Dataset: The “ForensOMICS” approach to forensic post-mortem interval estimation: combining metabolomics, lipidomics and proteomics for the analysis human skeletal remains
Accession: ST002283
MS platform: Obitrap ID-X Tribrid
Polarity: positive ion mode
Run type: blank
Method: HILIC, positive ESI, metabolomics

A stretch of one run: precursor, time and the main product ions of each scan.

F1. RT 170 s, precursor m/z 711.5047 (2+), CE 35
Dominant, >60%: 133.086,173.461,1173.168. Major, 25-60%: 147.348,147.357,147.367,147.376,296.556,521.612,642.412.

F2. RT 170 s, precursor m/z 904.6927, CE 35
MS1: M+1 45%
Dominant, >60%: 133.086,264.232,307.202,358.764,661.844,730.835,888.675. Major, 25-60%: 105.866,125.830.

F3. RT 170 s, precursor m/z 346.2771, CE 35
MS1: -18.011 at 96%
Dominant, >60%: 93.036,304.230. Major, 25-60%: 75.026,117.073. Minor, 5-25%: 108.922,119.140,124.081,127.950,227.884,277.744.

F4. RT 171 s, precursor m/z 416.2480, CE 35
Dominant, >60%: 173.460. Minor, 5-25%: 77.433,80.672,81.355,89.059,140.549,150.279,173.449,233.387,326.260.

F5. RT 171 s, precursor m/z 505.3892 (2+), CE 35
Dominant, >60%: 133.086,173.464. Major, 25-60%: 173.454,177.112,362.221. Minor, 5-25%: 199.125,221.138,362.723,591.354,635.383.

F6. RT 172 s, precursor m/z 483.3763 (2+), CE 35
Dominant, >60%: 173.459. Major, 25-60%: 133.085. Minor, 5-25%: 139.128,177.111,223.435,283.174,293.529,340.209,832.044,869.246.

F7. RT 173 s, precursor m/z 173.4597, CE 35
Dominant, >60%: 52.363,58.224,58.622,58.909,82.421,98.519,100.248,126.957,133.306.

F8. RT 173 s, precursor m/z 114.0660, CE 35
Dominant, >60%: 114.066. Minor, 5-25%: 59.702,63.649,69.070,72.494,81.303,95.159.

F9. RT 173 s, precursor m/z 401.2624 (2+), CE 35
Dominant, >60%: 89.059,133.086,147.358. Major, 25-60%: 147.339,147.348,147.378,173.458,352.871,455.781,630.779.

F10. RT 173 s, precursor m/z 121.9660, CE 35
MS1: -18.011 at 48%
Dominant, >60%: 53.037,59.897,80.049,94.065,111.117.

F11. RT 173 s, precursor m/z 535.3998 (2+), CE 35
Dominant, >60%: 133.086,173.462. Major, 25-60%: 336.803,471.795. Minor, 5-25%: 195.240,195.740,209.030,318.793,344.924,507.149.

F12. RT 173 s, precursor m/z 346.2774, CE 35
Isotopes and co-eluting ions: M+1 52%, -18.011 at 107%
Dominant, >60%: 75.026,93.036,304.230. Minor, 5-25%: 64.970,75.096,84.102,187.215,316.181.

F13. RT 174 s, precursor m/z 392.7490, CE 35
Dominant, >60%: 89.059. Major, 25-60%: 119.074,128.077,179.965,221.182,256.212.

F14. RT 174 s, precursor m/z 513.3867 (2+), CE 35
Dominant, >60%: 173.460. Major, 25-60%: 133.086. Minor, 5-25%: 161.019,177.112,188.027,189.184,241.970,309.307,371.906,634.237.

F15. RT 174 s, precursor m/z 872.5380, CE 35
Dominant, >60%: 133.086,168.789,183.144,500.276,836.637. Major, 25-60%: 107.952,109.962.

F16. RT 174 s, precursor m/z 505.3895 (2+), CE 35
Dominant, >60%: 133.085,173.461. Major, 25-60%: 177.112,199.125. Minor, 5-25%: 221.138,362.223,503.307,547.332,652.407,938.617.

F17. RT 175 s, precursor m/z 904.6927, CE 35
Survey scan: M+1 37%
Dominant, >60%: 133.085,278.876,335.919,644.372,888.667. Major, 25-60%: 156.903,218.043.

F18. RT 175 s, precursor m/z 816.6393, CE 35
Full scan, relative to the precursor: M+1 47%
Dominant, >60%: 89.059,133.086,324.134. Major, 25-60%: 115.990,121.884,128.970,225.837,553.748,671.555,800.613.

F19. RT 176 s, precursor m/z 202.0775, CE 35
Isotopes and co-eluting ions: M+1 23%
Dominant, >60%: 202.077. Trace, <5%: 154.099,165.045.

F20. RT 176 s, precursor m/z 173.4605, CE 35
Dominant, >60%: 173.462. Minor, 5-25%: 50.614,56.976,65.253,66.289,69.341,69.385,71.233,88.969,89.454.

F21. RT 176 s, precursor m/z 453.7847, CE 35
Dominant, >60%: 318.792,336.803. Major, 25-60%: 90.995,167.082,171.901,183.082,239.148.

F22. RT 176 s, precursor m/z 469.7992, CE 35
Dominant, >60%: 89.059,133.086. Major, 25-60%: 87.044,134.919,259.801,267.176,272.195.

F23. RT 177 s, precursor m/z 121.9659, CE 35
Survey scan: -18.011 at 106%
Dominant, >60%: 94.065. Major, 25-60%: 67.918.

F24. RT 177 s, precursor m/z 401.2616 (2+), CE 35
Dominant, >60%: 89.059,133.086,173.456. Major, 25-60%: 173.466,221.138,233.854,423.811,463.197,515.903. Minor, 5-25%: 177.112.

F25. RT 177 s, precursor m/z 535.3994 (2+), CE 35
Dominant, >60%: 133.086,173.458,471.796. Major, 25-60%: 318.791,336.801,363.789,486.177,489.805,707.618,937.687.

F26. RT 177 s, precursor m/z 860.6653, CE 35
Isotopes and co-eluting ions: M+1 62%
Dominant, >60%: 133.086,401.801,529.269,538.081,844.646. Major, 25-60%: 177.112,209.884,253.822,394.348,712.394.

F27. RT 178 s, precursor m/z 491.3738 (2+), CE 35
Dominant, >60%: 133.086,361.795,469.799. Major, 25-60%: 147.350,147.360,147.370,173.462,316.797,334.807,636.933.

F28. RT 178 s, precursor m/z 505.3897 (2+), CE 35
Dominant, >60%: 133.085. Major, 25-60%: 173.460,177.112,362.221. Minor, 5-25%: 221.138,280.725,341.343,362.724,591.362,859.537.

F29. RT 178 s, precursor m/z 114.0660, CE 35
Dominant, >60%: 114.066. Major, 25-60%: 69.070,70.018,96.080. Minor, 5-25%: 75.917,92.107.

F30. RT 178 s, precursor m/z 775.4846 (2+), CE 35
Dominant, >60%: 133.085,177.112. Major, 25-60%: 147.356,147.365,147.374,173.457,173.464,221.139,355.069,397.241.

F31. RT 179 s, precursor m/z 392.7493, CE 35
Dominant, >60%: 89.059,337.081. Major, 25-60%: 72.092,129.982.

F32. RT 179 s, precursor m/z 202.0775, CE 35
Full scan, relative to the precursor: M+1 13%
Dominant, >60%: 202.077. Minor, 5-25%: 142.159. Trace, <5%: 64.891,102.091,103.132,121.031,123.995,148.953.

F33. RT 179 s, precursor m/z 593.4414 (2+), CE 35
Dominant, >60%: 133.086. Major, 25-60%: 147.347,147.355,147.365,147.374,173.458,177.112,451.279,585.926,1098.419.

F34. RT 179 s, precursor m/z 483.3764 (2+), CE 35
Dominant, >60%: 173.460. Major, 25-60%: 133.085. Minor, 5-25%: 177.112,251.987,283.174,284.178,332.710,333.656,386.015,459.277.

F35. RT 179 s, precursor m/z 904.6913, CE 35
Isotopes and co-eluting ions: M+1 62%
Dominant, >60%: 133.085,144.073,413.313. Major, 25-60%: 99.888,107.141.

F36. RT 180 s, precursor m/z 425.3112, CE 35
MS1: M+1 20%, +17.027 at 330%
Dominant, >60%: 89.059,128.951,172.209,172.880.

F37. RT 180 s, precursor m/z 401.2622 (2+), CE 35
Dominant, >60%: 173.458. Major, 25-60%: 89.059. Minor, 5-25%: 133.085,324.903,329.987,353.022,376.380,498.105,548.240,632.791.

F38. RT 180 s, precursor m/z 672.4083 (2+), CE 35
Dominant, >60%: 133.086,147.349,147.358,147.367,147.377,173.457,551.318,655.385. Major, 25-60%: 574.218,1325.767.

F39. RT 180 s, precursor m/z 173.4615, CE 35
Dominant, >60%: 173.462. Minor, 5-25%: 54.962,59.613,76.499,105.790,161.011.

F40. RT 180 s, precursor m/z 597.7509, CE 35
Dominant, >60%: 89.059,133.085. Major, 25-60%: 177.112,580.487. Minor, 5-25%: 84.886,136.934,177.907,216.087,413.875,538.212.

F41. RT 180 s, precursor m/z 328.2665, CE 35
Dominant, >60%: 93.036. Major, 25-60%: 75.026,98.984. Minor, 5-25%: 72.980,89.059,94.067,117.073,133.085,177.174.

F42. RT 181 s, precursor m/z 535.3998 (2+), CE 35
Dominant, >60%: 133.085,173.456,221.138,471.794,489.805. Major, 25-60%: 173.464,177.112,336.801,367.308,933.914.

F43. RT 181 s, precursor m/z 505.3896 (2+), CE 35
Dominant, >60%: 133.085,173.460. Major, 25-60%: 177.112,221.138. Minor, 5-25%: 316.742,316.799,362.222,488.866,503.306,635.381.

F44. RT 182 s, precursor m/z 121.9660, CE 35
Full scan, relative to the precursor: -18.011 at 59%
Dominant, >60%: 80.049,94.065,115.901. Major, 25-60%: 116.065.

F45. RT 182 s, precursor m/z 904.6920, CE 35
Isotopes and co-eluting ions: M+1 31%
Dominant, >60%: 133.086,149.954,167.911,177.112,209.014,244.049,596.138,613.374,703.037,872.957.

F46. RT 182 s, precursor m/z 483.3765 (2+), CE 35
Dominant, >60%: 173.461. Major, 25-60%: 133.086,177.112,283.175. Minor, 5-25%: 185.102,185.775,340.209,343.905,389.670,734.458.

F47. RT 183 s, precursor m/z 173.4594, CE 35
Dominant, >60%: 173.463. Minor, 5-25%: 52.340,59.582,64.432,73.359,78.825,83.210,87.047,91.952,163.237.

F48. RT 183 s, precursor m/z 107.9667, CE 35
Dominant, >60%: 56.042,60.037,66.030.

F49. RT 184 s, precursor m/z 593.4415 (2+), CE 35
Dominant, >60%: 173.461. Major, 25-60%: 133.086. Minor, 5-25%: 150.191,173.451,173.470,177.112,193.217,424.863,869.241,887.068.

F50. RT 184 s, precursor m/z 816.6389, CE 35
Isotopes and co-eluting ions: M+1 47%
Dominant, >60%: 89.059,470.842,800.618. Major, 25-60%: 128.957,130.885,139.079,233.110,277.163,326.121,345.135.

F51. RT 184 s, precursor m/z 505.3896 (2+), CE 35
Dominant, >60%: 133.086,173.462. Major, 25-60%: 177.112,221.138,362.222. Minor, 5-25%: 173.453,199.125,283.175,341.344,730.781.

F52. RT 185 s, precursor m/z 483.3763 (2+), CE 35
Dominant, >60%: 173.459. Minor, 5-25%: 133.085,177.112,283.175,340.209,346.402,533.935,622.220,814.461,920.039.

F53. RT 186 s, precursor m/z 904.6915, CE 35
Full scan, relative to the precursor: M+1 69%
Dominant, >60%: 133.086,250.129,382.095,487.567. Major, 25-60%: 107.084,265.327.

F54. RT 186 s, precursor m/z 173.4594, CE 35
Dominant, >60%: 173.459. Minor, 5-25%: 52.378,52.700,58.237,58.536,58.656,61.096,85.817.

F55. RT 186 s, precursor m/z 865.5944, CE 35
Dominant, >60%: 133.086,154.043,252.814,740.725.

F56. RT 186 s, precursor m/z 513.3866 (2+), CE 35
Dominant, >60%: 133.086,147.359,173.461. Major, 25-60%: 147.348,147.370,147.379,164.381,323.397,361.914,771.603.

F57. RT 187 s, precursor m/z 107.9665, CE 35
Dominant, >60%: 101.922,105.016.

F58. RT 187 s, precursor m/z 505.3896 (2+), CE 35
Dominant, >60%: 133.085. Major, 25-60%: 177.112,362.223. Minor, 5-25%: 173.457,175.095,221.138,265.165,362.725,536.274,591.356.

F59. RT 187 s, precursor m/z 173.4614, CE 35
Dominant, >60%: 65.884,103.983,107.138,113.002.

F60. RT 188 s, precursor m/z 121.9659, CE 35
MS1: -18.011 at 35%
Dominant, >60%: 79.054,84.063,93.057,94.065,105.009.
